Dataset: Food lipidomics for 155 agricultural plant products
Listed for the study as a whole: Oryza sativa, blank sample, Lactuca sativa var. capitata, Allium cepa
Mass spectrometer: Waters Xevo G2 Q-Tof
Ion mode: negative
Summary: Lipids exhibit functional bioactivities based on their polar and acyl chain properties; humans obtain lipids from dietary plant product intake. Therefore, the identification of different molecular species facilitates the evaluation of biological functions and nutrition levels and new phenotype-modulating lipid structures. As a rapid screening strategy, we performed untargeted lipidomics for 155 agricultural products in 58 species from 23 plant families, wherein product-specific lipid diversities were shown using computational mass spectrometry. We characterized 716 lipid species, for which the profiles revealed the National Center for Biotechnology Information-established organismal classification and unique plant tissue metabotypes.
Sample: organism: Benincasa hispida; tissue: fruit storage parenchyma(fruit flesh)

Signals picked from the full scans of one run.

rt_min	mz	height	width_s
3.41	923.494	3.0e2	4
3.41	829.487	2.9e2	6
3.41	121.041	2.0e2	4
3.44	625.426	4.3e2	2
3.44	940.479	2.8e2	3
3.44	695.475	1.8e2	2
3.44	255.821	4.1e2	6
3.45	137.008	1.7e2	4
3.45	199.806	5.0e2	6
3.45	144.884	3.5e2	5
3.45	107.028	2.6e2	6
3.45	843.507	2.5e2	2
3.46	399.932	2.2e2	3
3.46	693.454	1.9e2	4
3.46	134.899	1.6e2	3
3.46	243.897	4.3e2	2
3.46	399.353	2.9e2	2
3.46	259.816	1.7e2	2
3.47	101.932	2.2e2	2
3.47	255.821	4.1e2	6
3.47	817.482	3.8e2	2
3.47	144.925	2.3e2	9
3.47	669.457	1.8e2	3
3.49	221.843	5.2e2	4
3.49	136.054	2.3e2	2
3.50	144.881	3.8e2	6
3.50	800.552	3.5e2	1
3.50	769.482	2.3e2	1
3.50	148.051	2.0e2	8
3.51	101.935	2.2e2	2
3.52	1097.569	2.8e2	3
3.52	839.432	2.1e2	3
3.52	995.585	2.0e2	4
3.52	669.454	1.7e2	3
3.53	107.026	2.8e2	7
3.55	1096.552	3.3e2	4
3.56	900.497	3.4e2	5
3.56	995.605	3.1e2	4
3.57	137.016	2.1e2	4
3.57	130.042	2.0e2	11
3.57	790.527	2.4e2	6
3.59	916.460	1.7e2	5
3.61	197.811	4.4e2	7
3.63	762.521	5.1e2	5
3.63	813.504	3.4e2	6
3.63	1512.004	2.0e2	2
3.64	195.809	5.3e2	4
3.64	144.884	3.5e2	5
3.64	124.053	2.2e2	10
3.64	875.527	2.1e2	3
3.65	874.492	3.3e2	6
3.65	715.498	2.1e2	6
3.65	685.460	2.0e2	3
3.66	693.468	3.9e2	7
3.67	148.054	2.1e2	9
3.67	320.727	1.7e2	11
3.68	669.458	4.8e2	9
3.68	807.400	4.2e2	5
3.68	299.207	2.9e2	3
3.69	705.468	3.7e2	6
3.69	121.040	3.0e2	7
3.69	853.376	2.1e2	4
3.70	187.943	2.3e2	6
3.70	937.520	1.9e2	5
3.72	1542.991	5.6e2	4
3.72	837.537	3.9e2	4
3.72	322.717	2.7e2	11
3.73	973.559	4.2e2	3
3.73	670.447	2.3e2	16
3.74	918.476	4.2e2	5
3.74	123.059	2.8e2	17
3.76	830.467	3.0e2	4
3.79	813.495	2.2e2	9
3.82	299.199	2.5e2	8
3.85	136.053	1.6e2	11
3.87	144.884	3.0e2	7
3.87	1420.955	2.0e2	5
3.90	794.505	2.2e2	5
3.92	724.484	2.8e2	5
3.92	716.552	2.3e2	7
3.92	134.899	1.7e2	5
3.93	136.045	2.4e2	5
3.93	855.555	2.0e2	4
3.93	107.024	1.9e2	16
3.93	148.049	1.6e2	12
3.93	730.503	5.1e2	3
3.93	842.555	3.8e2	13
3.93	1407.023	3.6e2	4
3.93	195.812	3.3e2	4
3.93	672.458	2.6e2	8
3.93	896.410	2.5e2	3
3.93	877.504	1.9e2	4
3.94	813.517	5.2e2	8
3.94	793.531	3.7e2	3
3.94	791.531	3.7e2	4
3.95	792.521	4.1e2	6
3.95	144.880	3.4e2	7
3.95	914.522	2.5e2	5
3.95	320.714	2.2e2	6
3.96	1557.082	3.4e2	6
3.96	483.277	1.6e2	7
3.98	838.537	4.0e2	7
3.98	775.513	3.7e2	8
3.98	485.285	2.3e2	10
3.98	1584.109	2.2e2	5
3.98	148.054	1.7e2	15
4.00	106.042	2.0e2	10
4.00	844.560	1.8e2	6
4.03	748.481	4.0e2	9
4.06	1520.070	3.5e2	10
4.06	840.567	3.0e2	9
4.06	107.025	1.8e2	9
4.06	430.629	1.7e2	12
4.09	951.580	2.8e2	5
4.10	878.518	3.2e2	6
4.10	783.469	1.6e2	9
4.14	786.569	3.1e2	4
4.14	137.033	1.7e2	2
4.14	195.809	3.8e2	5
4.14	1585.115	2.4e2	5
4.15	868.535	4.1e2	2
4.15	197.808	3.8e2	4
4.15	776.532	2.8e2	3
4.15	861.535	2.7e2	2
4.15	887.575	1.9e2	6
4.16	815.554	5.5e2	4
4.16	142.883	2.3e2	23
4.16	737.515	2.1e2	4
4.16	1560.133	5.1e2	10
4.16	789.517	4.8e2	3
4.16	1467.025	2.6e2	4
4.16	700.500	1.7e2	6
4.18	1469.059	3.3e2	5
4.18	485.280	1.9e2	6
4.19	783.502	1.7e2	5
4.21	841.563	4.5e2	6
4.22	987.626	5.2e2	5
4.22	712.507	4.5e2	6
4.22	858.381	3.2e2	4
4.23	840.547	5.3e2	6
4.23	777.499	3.9e2	5
4.25	137.010	2.5e2	4
4.26	130.041	2.6e2	6
4.26	144.882	2.2e2	7
4.26	384.357	1.6e2	7
4.30	782.494	2.7e2	10
4.32	812.481	3.4e2	10
4.32	878.525	1.9e2	6
4.33	845.562	3.8e2	5
4.33	916.531	3.6e2	4
4.33	786.534	2.1e2	5
4.34	199.805	3.4e2	6
4.34	136.052	2.6e2	6
4.34	825.532	2.2e2	6
4.35	148.051	2.7e2	4
4.36	197.804	5.2e2	6
4.37	383.360	3.8e2	6
4.37	160.841	1.8e2	4
4.38	195.813	4.3e2	7
4.38	383.353	3.4e2	2
4.38	794.545	2.7e2	3
4.38	808.543	2.2e2	1
4.38	854.594	5.2e2	4
4.38	148.049	2.3e2	2
4.39	916.552	3.4e2	7
4.39	197.810	4.6e2	2
4.39	686.494	4.2e2	3
4.39	123.058	2.0e2	2
4.39	896.579	1.9e2	2
4.39	101.933	1.9e2	6
4.39	130.042	1.6e2	1
4.39	790.532	1.6e2	4
4.40	134.038	2.9e2	1
4.40	669.438	1.7e2	3
4.40	120.054	1.6e2	3
4.40	144.874	2.6e2	2
4.40	144.881	5.3e2	2
4.40	887.554	2.6e2	2
4.40	811.480	2.2e2	1
4.40	886.520	2.0e2	2
4.41	730.531	5.2e2	3
4.41	793.525	3.3e2	1
4.41	106.040	2.7e2	7
4.41	743.547	2.6e2	2
4.41	137.009	2.4e2	4
4.41	827.574	5.2e2	2
4.41	690.509	4.6e2	2
4.41	789.531	3.6e2	1
4.42	861.578	3.0e2	3
4.42	187.940	2.3e2	2
4.42	843.570	2.2e2	2
4.42	889.627	1.7e2	2
4.42	791.496	3.6e2	3
4.42	122.033	2.6e2	3
4.42	1498.072	2.4e2	2
4.42	806.552	1.9e2	3
4.43	813.444	3.2e2	1
4.43	825.522	2.4e2	2
4.43	778.566	2.4e2	1
4.43	695.467	1.7e2	4
4.43	199.800	3.1e2	1
4.43	917.538	2.4e2	2
4.43	107.025	1.9e2	6
4.43	671.473	2.2e2	4
4.44	669.455	3.8e2	2
4.44	767.536	3.0e2	5
4.44	142.882	2.9e2	5
4.44	812.478	2.8e2	2
4.45	807.555	2.1e2	2
4.45	831.596	1.8e2	2
4.45	981.628	4.1e2	2
4.45	119.023	3.6e2	1
4.45	794.538	3.5e2	2
4.45	159.979	2.3e2	6
4.45	116.928	2.0e2	2
4.45	182.838	1.6e2	2
4.45	833.564	4.9e2	2
4.45	979.616	3.6e2	2
4.45	686.481	3.1e2	3
4.45	106.043	2.7e2	2
4.45	842.587	1.9e2	2
4.45	1041.610	1.6e2	2
4.46	825.555	3.5e2	1
4.46	299.206	3.5e2	5
4.46	855.509	2.8e2	2
4.46	1007.642	2.7e2	2
4.46	110.035	2.3e2	2
4.46	144.923	1.8e2	4
4.46	814.501	4.4e2	2
4.46	754.548	2.0e2	2
4.47	805.574	4.8e2	3
4.47	801.563	3.3e2	1
4.47	136.053	2.4e2	2
4.47	718.525	3.4e2	3
4.48	952.512	4.8e2	1
4.48	896.546	4.5e2	2
4.48	673.489	2.2e2	1
4.48	980.633	1.7e2	3
4.48	1006.625	5.5e2	2
4.48	824.540	4.4e2	3
4.48	134.035	3.2e2	4
4.48	784.518	1.6e2	2
4.48	137.031	2.4e2	2
4.49	142.881	4.4e2	4
4.49	693.443	4.0e2	2
4.49	729.533	2.6e2	2
4.49	801.526	2.1e2	2
4.49	199.805	4.6e2	5
4.49	739.524	2.0e2	2
4.49	122.033	1.9e2	3
4.50	830.583	5.6e2	2
4.50	794.538	5.4e2	2
4.50	718.535	3.7e2	3
4.50	916.549	3.3e2	1
4.50	871.563	2.5e2	2
4.51	793.539	2.5e2	3
4.51	842.591	5.0e2	2
4.51	412.383	3.5e2	2
4.51	844.592	2.8e2	2
4.51	833.592	2.5e2	1
4.51	107.023	2.3e2	1
4.52	162.839	2.4e2	4
4.52	432.631	1.7e2	3
4.52	697.483	1.6e2	2
4.52	758.500	3.0e2	2
4.53	806.564	4.7e2	1
4.53	669.446	3.6e2	1
4.53	144.883	2.8e2	5
4.53	953.495	2.2e2	2
4.53	257.819	3.7e2	2
4.53	833.570	2.3e2	2
4.54	255.823	4.4e2	1
4.54	101.933	2.2e2	5
4.54	844.566	1.7e2	2
4.55	824.553	4.3e2	3
4.55	107.027	3.3e2	1
4.55	299.202	2.2e2	2
4.55	137.010	2.1e2	5
4.55	794.524	2.6e2	2
4.55	793.543	2.4e2	2
4.56	123.056	2.3e2	2
4.56	121.038	2.2e2	3
4.56	715.518	4.2e2	4
4.56	827.570	4.1e2	3
4.56	134.034	3.6e2	2
4.56	695.477	3.0e2	1
4.56	130.043	2.9e2	2
4.56	829.585	5.6e2	4
4.56	717.528	3.7e2	2
4.56	800.559	3.4e2	4
4.56	182.837	1.6e2	3
4.57	685.483	4.3e2	3
4.57	922.637	3.9e2	2
4.57	299.197	2.7e2	2
4.57	322.719	2.0e2	2
4.57	159.979	3.4e2	2
4.57	106.041	2.1e2	5
4.58	199.809	4.3e2	4
4.58	754.546	3.7e2	2
4.58	221.841	3.6e2	12
4.58	740.535	3.6e2	2
4.58	812.534	2.1e2	2
4.58	123.054	1.8e2	3
4.58	739.539	4.1e2	4
4.58	685.496	3.4e2	3
4.58	671.469	2.6e2	7
4.58	257.825	2.3e2	2
4.58	823.563	1.9e2	2
4.59	219.847	4.0e2	4
4.59	148.051	2.3e2	2
4.59	870.573	1.7e2	3
4.59	819.558	4.9e2	3
4.59	320.721	3.2e2	4
4.60	693.456	2.9e2	7
4.60	844.601	2.3e2	4
4.61	810.531	4.7e2	3
4.61	842.462	3.9e2	4
4.62	727.525	2.1e2	4
4.62	1487.085	2.1e2	4
4.62	869.608	2.1e2	4
4.62	800.496	3.6e2	3
4.62	945.586	2.1e2	6
4.63	833.593	3.0e2	2
4.63	712.487	2.0e2	2
4.64	840.513	4.0e2	7
4.64	144.925	2.6e2	4
4.65	944.568	3.9e2	8
4.65	1529.094	2.7e2	4
4.65	823.572	1.8e2	6
4.66	827.547	3.5e2	2
4.66	800.542	3.1e2	3
4.66	842.476	2.7e2	3
4.66	685.479	1.8e2	3
4.66	822.559	5.0e2	6
4.66	199.807	4.4e2	4
4.66	828.567	2.8e2	4
4.66	123.057	2.2e2	3
4.67	121.036	2.7e2	5
4.67	159.974	2.5e2	4
4.67	133.039	2.0e2	4
4.67	101.936	1.7e2	3
4.67	858.593	1.6e2	6
4.67	144.881	3.8e2	5
4.67	868.626	3.7e2	2
4.67	669.457	2.6e2	4
4.67	695.464	2.5e2	6
4.70	815.560	1.8e2	2
4.71	137.014	2.1e2	3
4.71	299.203	4.3e2	1
4.71	898.589	3.3e2	2
4.71	946.568	1.6e2	3
4.71	121.041	3.1e2	8
4.71	833.603	2.9e2	2
4.71	716.517	2.5e2	2
4.71	107.025	1.8e2	2
4.72	686.487	3.4e2	1
4.72	768.558	3.2e2	5
4.72	856.608	2.6e2	3
4.72	841.567	2.3e2	2
4.72	898.577	3.7e2	5
4.72	134.037	2.6e2	4
4.73	804.556	3.9e2	2
4.73	715.503	3.3e2	1
4.73	144.884	3.0e2	2
4.73	199.804	4.3e2	7
4.73	713.509	2.0e2	1
4.73	162.840	1.8e2	3
4.73	822.567	5.3e2	6
4.73	715.540	4.0e2	1
4.73	123.061	2.7e2	3
4.73	671.471	2.6e2	1
4.73	221.844	2.0e2	4
4.74	107.023	2.7e2	3
4.74	842.602	3.0e2	2
4.75	124.050	2.5e2	2
4.75	142.882	3.3e2	1
4.75	581.536	2.6e2	1
4.75	130.042	2.2e2	3
4.76	137.011	1.8e2	2
4.76	124.055	1.6e2	4
4.76	685.487	1.6e2	2
4.76	814.580	3.5e2	2
4.76	829.573	3.7e2	1
4.76	255.821	2.0e2	4
4.78	842.584	4.2e2	3
4.79	898.584	3.6e2	2
4.79	142.883	2.7e2	3
4.79	770.578	1.8e2	5
4.79	980.524	1.8e2	3
4.79	826.553	4.3e2	2
4.79	144.884	3.5e2	2
4.79	670.461	2.1e2	2
4.79	199.803	3.3e2	2
4.79	873.593	2.3e2	3
4.79	843.577	2.3e2	2
4.80	882.567	3.6e2	2
4.80	320.720	2.2e2	3
4.80	134.037	2.1e2	2
4.80	930.588	1.7e2	3
4.80	715.520	1.6e2	2
